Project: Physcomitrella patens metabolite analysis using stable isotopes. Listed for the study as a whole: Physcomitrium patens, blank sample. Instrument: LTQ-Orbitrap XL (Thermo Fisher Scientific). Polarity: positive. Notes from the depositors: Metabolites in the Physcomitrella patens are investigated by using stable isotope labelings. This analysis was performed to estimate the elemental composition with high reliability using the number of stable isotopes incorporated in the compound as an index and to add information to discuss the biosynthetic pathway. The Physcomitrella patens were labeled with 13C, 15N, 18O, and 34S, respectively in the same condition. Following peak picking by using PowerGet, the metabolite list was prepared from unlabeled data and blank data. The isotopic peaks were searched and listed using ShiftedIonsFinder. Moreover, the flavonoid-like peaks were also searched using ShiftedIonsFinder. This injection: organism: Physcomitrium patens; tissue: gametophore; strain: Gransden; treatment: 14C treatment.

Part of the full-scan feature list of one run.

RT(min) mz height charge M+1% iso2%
5.65 211.092 7.7e4 - - -
5.65 332.967 7.6e4 - - -
5.65 395.097 7.0e4 - - -
5.65 219.027 6.6e4 - - -
5.65 239.935 6.2e4 - - -
5.65 268.103 6.0e4 - - -
5.65 212.096 5.7e4 - - -
5.65 265.135 5.3e4 - - -
5.65 265.089 5.1e4 - - -
5.65 265.085 4.8e4 - - -
5.65 269.106 4.7e4 - - -
5.65 286.113 4.7e4 - - -
5.65 265.071 4.7e4 - - -
5.65 265.073 4.7e4 - - -
5.65 240.110 4.5e4 - - -
5.65 355.923 4.5e4 - - -
5.65 279.988 4.2e4 - - -
5.65 198.048 4.2e4 - - -
5.65 463.149 4.2e4 - - -
5.65 159.025 4.2e4 - - -
5.65 173.023 3.7e4 - - -
5.65 331.959 3.4e4 - - -
5.67 133.558 1.0e5 - - -
5.67 461.068 8.6e4 - - -
5.67 382.934 8.6e4 1 29 -
5.67 462.072 6.8e4 - - -
5.67 204.027 6.6e4 - - -
5.67 532.034 6.5e4 - - -
5.67 435.061 6.3e4 - - -
5.67 434.057 5.5e4 - - -
5.67 533.037 4.7e4 - - -
5.67 490.160 4.6e4 - - -
5.67 462.146 4.3e4 - - -
5.67 188.638 4.1e4 - - -
5.67 505.023 4.0e4 - - -
5.67 284.957 3.9e4 - - -
5.67 489.156 3.8e4 - - -
5.67 188.635 3.8e4 - - -
5.67 612.962 3.8e4 - - -
5.67 480.911 3.7e4 1 49 -
